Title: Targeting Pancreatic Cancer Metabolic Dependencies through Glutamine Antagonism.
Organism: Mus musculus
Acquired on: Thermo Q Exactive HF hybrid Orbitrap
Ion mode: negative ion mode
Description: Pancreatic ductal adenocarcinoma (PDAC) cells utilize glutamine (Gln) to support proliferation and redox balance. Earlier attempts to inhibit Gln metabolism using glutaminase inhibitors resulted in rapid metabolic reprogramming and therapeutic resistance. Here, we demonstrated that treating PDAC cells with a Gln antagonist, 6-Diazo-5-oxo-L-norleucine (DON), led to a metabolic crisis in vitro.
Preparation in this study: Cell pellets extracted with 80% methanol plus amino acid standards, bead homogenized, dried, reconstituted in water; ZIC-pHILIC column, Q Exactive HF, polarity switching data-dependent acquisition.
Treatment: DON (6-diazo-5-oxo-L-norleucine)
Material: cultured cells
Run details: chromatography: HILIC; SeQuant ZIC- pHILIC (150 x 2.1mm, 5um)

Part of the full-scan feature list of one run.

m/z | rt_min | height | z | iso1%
114.935 | 17.65 | 2.0e5 | - | -
169.098 | 17.67 | 3.6e4 | - | -
80.964 | 17.69 | 8.8e4 | - | -
143.914 | 17.69 | 3.8e4 | - | -
121.994 | 17.69 | 3.3e4 | - | -
89.042 | 17.76 | 8.1e4 | - | -
121.996 | 17.76 | 3.2e4 | - | -
91.005 | 17.78 | 4.4e4 | - | -
93.018 | 17.78 | 3.4e4 | - | -
121.994 | 17.85 | 2.9e4 | - | -
173.009 | 17.85 | 2.8e4 | - | -
80.964 | 17.93 | 9.2e4 | - | -
96.985 | 17.93 | 2.8e4 | - | -
158.943 | 17.98 | 8.1e4 | - | -
157.123 | 17.98 | 2.7e4 | - | -
121.028 | 18.00 | 6.0e4 | - | -
94.996 | 18.02 | 9.7e4 | - | -
209.008 | 18.02 | 9.6e4 | - | -
165.018 | 18.05 | 1.6e5 | - | -
94.991 | 18.05 | 5.6e4 | - | -
121.996 | 18.05 | 2.8e4 | - | -
116.951 | 18.11 | 3.2e4 | - | -
116.905 | 18.11 | 2.8e4 | - | -
172.917 | 18.11 | 2.8e4 | - | -
94.963 | 18.13 | 9.7e4 | - | -
94.997 | 18.13 | 9.3e4 | - | -
91.006 | 18.13 | 4.3e4 | - | -
190.972 | 18.13 | 3.8e4 | - | -
96.986 | 18.13 | 2.9e4 | - | -
93.018 | 18.18 | 3.5e4 | - | -
114.935 | 18.20 | 1.9e5 | - | -
174.954 | 18.20 | 5.0e4 | - | -
127.984 | 18.22 | 3.1e4 | - | -
192.910 | 18.22 | 2.8e4 | - | -
91.037 | 18.25 | 4.4e4 | - | -
172.999 | 18.25 | 3.7e4 | - | -
89.042 | 18.27 | 9.0e4 | - | -
96.985 | 18.27 | 2.9e4 | - | -
224.915 | 18.29 | 7.3e4 | - | -
155.946 | 18.29 | 3.2e4 | - | -
143.914 | 18.29 | 3.0e4 | - | -
94.962 | 18.31 | 8.6e4 | - | -
94.991 | 18.31 | 6.2e4 | - | -
170.020 | 18.31 | 4.4e4 | - | -
93.018 | 18.31 | 3.9e4 | - | -
91.005 | 18.31 | 3.7e4 | - | -
121.994 | 18.31 | 2.7e4 | - | -
195.905 | 18.33 | 1.4e5 | - | -
236.920 | 18.33 | 3.0e4 | - | -
117.927 | 18.36 | 1.2e5 | - | -
94.996 | 18.38 | 1.0e5 | - | -
191.066 | 18.38 | 3.5e4 | - | -
127.983 | 18.40 | 3.6e4 | - | -
91.006 | 18.40 | 3.6e4 | - | -
116.905 | 18.40 | 3.0e4 | - | -
192.911 | 18.40 | 3.0e4 | - | -
190.972 | 18.40 | 2.8e4 | - | -
91.037 | 18.42 | 3.5e4 | - | -
172.999 | 18.42 | 3.4e4 | - | -
188.939 | 18.47 | 3.0e4 | - | -
94.996 | 18.49 | 9.9e4 | - | -
121.997 | 18.49 | 3.7e4 | - | -
94.963 | 18.51 | 7.4e4 | - | -
172.917 | 18.51 | 2.9e4 | - | -
96.986 | 18.51 | 2.9e4 | - | -
94.996 | 18.54 | 1.1e5 | - | -
194.939 | 18.54 | 3.7e4 | - | -
91.037 | 18.56 | 4.4e4 | - | -
172.998 | 18.56 | 4.1e4 | - | -
116.950 | 18.56 | 3.8e4 | - | -
258.902 | 18.58 | 2.9e4 | - | -
127.896 | 18.60 | 3.4e4 | - | -
272.882 | 18.63 | 7.0e4 | - | -
169.097 | 18.63 | 5.5e4 | - | -
121.998 | 18.63 | 3.5e4 | - | -
155.946 | 18.63 | 3.4e4 | - | -
94.962 | 18.65 | 1.1e5 | - | -
323.145 | 18.65 | 8.6e4 | 1 | 13
91.005 | 18.65 | 4.5e4 | - | -
116.904 | 18.65 | 3.5e4 | - | -
155.946 | 18.69 | 3.6e4 | - | -
134.972 | 18.69 | 2.7e4 | - | -
94.997 | 18.71 | 8.6e4 | - | -
91.037 | 18.71 | 3.7e4 | - | -
172.999 | 18.71 | 3.5e4 | - | -
114.935 | 18.74 | 2.1e5 | - | -
94.963 | 18.74 | 1.1e5 | - | -
158.943 | 18.74 | 5.9e4 | - | -
96.951 | 18.74 | 2.8e4 | - | -
76.957 | 18.74 | 2.7e4 | - | -
127.983 | 18.76 | 5.0e4 | - | -
94.997 | 18.78 | 1.0e5 | - | -
94.991 | 18.78 | 6.4e4 | - | -
208.934 | 18.78 | 5.8e4 | - | -
82.953 | 18.78 | 4.6e4 | - | -
264.908 | 18.78 | 2.9e4 | - | -
165.018 | 18.80 | 9.7e4 | - | -
155.946 | 18.80 | 3.4e4 | - | -
132.867 | 18.83 | 4.8e4 | - | -
172.998 | 18.85 | 4.7e4 | - | -
134.864 | 18.85 | 3.8e4 | - | -
203.833 | 18.87 | 5.1e4 | - | -
170.020 | 18.87 | 5.0e4 | - | -
179.055 | 18.89 | 3.3e4 | - | -
172.915 | 18.94 | 4.9e4 | - | -
93.018 | 18.96 | 3.4e4 | - | -
158.943 | 18.99 | 5.7e4 | - | -
121.028 | 18.99 | 5.0e4 | - | -
133.013 | 19.01 | 4.0e4 | - | -
99.924 | 19.01 | 3.4e4 | - | -
155.946 | 19.03 | 4.1e4 | - | -
195.905 | 19.06 | 1.4e5 | - | -
117.927 | 19.06 | 9.7e4 | - | -
143.914 | 19.06 | 3.1e4 | - | -
94.996 | 19.08 | 1.1e5 | - | -
91.037 | 19.08 | 4.3e4 | - | -
172.999 | 19.08 | 4.2e4 | - | -
116.951 | 19.08 | 3.4e4 | - | -
143.915 | 19.08 | 3.4e4 | - | -
121.997 | 19.08 | 3.3e4 | - | -
128.036 | 19.08 | 2.9e4 | - | -
194.939 | 19.08 | 2.7e4 | - | -
272.882 | 19.10 | 7.2e4 | - | -
116.950 | 19.10 | 3.8e4 | - | -
76.981 | 19.10 | 2.7e4 | - | -
170.020 | 19.12 | 4.0e4 | - | -
121.998 | 19.12 | 3.9e4 | - | -
192.911 | 19.12 | 2.9e4 | - | -
94.963 | 19.19 | 1.1e5 | - | -
172.916 | 19.19 | 4.8e4 | - | -
145.065 | 19.19 | 3.6e4 | - | -
116.905 | 19.19 | 3.3e4 | - | -
167.057 | 19.19 | 3.1e4 | - | -
76.957 | 19.19 | 2.7e4 | - | -
185.090 | 19.21 | 4.6e4 | - | -
156.943 | 19.21 | 3.5e4 | - | -
265.056 | 19.23 | 5.0e4 | - | -
121.998 | 19.23 | 3.2e4 | - | -
94.996 | 19.25 | 1.1e5 | - | -
313.185 | 19.25 | 5.4e4 | 1 | 12
321.199 | 19.28 | 7.3e4 | - | -
327.077 | 19.28 | 6.0e4 | 1 | 11
319.062 | 19.30 | 1.1e5 | - | -
93.018 | 19.32 | 4.2e4 | - | -
146.100 | 19.32 | 3.4e4 | - | -
145.066 | 19.32 | 3.0e4 | - | -
94.991 | 19.34 | 8.5e4 | - | -
237.124 | 19.34 | 6.0e4 | - | -
169.097 | 19.34 | 5.3e4 | - | -
91.005 | 19.34 | 4.6e4 | - | -
121.996 | 19.34 | 3.3e4 | - | -
188.939 | 19.34 | 3.1e4 | - | -
128.035 | 19.39 | 5.1e4 | - | -
121.998 | 19.43 | 3.2e4 | - | -
93.018 | 19.45 | 4.1e4 | - | -
89.042 | 19.47 | 9.7e4 | - | -
134.972 | 19.47 | 3.2e4 | - | -
94.997 | 19.49 | 1.0e5 | - | -
126.904 | 19.52 | 1.6e5 | - | -
94.963 | 19.52 | 1.1e5 | - | -
172.915 | 19.52 | 4.7e4 | - | -
91.005 | 19.52 | 4.6e4 | - | -
127.983 | 19.52 | 4.2e4 | - | -
94.991 | 19.58 | 6.4e4 | - | -
172.998 | 19.60 | 4.9e4 | - | -
91.036 | 19.60 | 4.6e4 | - | -
134.864 | 19.60 | 3.4e4 | - | -
121.994 | 19.60 | 3.2e4 | - | -
114.935 | 19.62 | 2.0e5 | - | -
114.932 | 19.62 | 3.1e4 | - | -
155.946 | 19.67 | 4.0e4 | - | -
121.996 | 19.67 | 3.4e4 | - | -
94.991 | 19.69 | 8.7e4 | - | -
134.864 | 19.71 | 3.6e4 | - | -
158.943 | 19.74 | 6.0e4 | - | -
117.928 | 19.74 | 4.5e4 | - | -
121.995 | 19.74 | 3.4e4 | - | -
170.020 | 19.76 | 4.2e4 | - | -
76.981 | 19.76 | 2.7e4 | - | -
94.996 | 19.78 | 1.1e5 | - | -
121.998 | 19.78 | 3.1e4 | - | -
114.935 | 19.85 | 1.9e5 | - | -
172.915 | 19.87 | 5.3e4 | - | -
93.018 | 19.87 | 4.0e4 | - | -
165.018 | 19.92 | 8.9e4 | - | -
111.007 | 19.92 | 7.5e4 | - | -
170.020 | 19.92 | 4.6e4 | - | -
188.939 | 19.92 | 3.0e4 | - | -
158.943 | 19.94 | 5.2e4 | - | -
121.991 | 19.96 | 3.1e4 | - | -
156.943 | 19.98 | 3.5e4 | - | -
127.983 | 20.00 | 4.2e4 | - | -
194.939 | 20.00 | 3.2e4 | - | -
179.056 | 20.03 | 3.3e4 | - | -
134.864 | 20.05 | 3.6e4 | - | -
153.112 | 20.05 | 2.8e4 | - | -
114.901 | 20.05 | 2.8e4 | - | -
121.992 | 20.11 | 3.3e4 | - | -
94.996 | 20.14 | 1.1e5 | - | -
172.998 | 20.14 | 5.6e4 | - | -
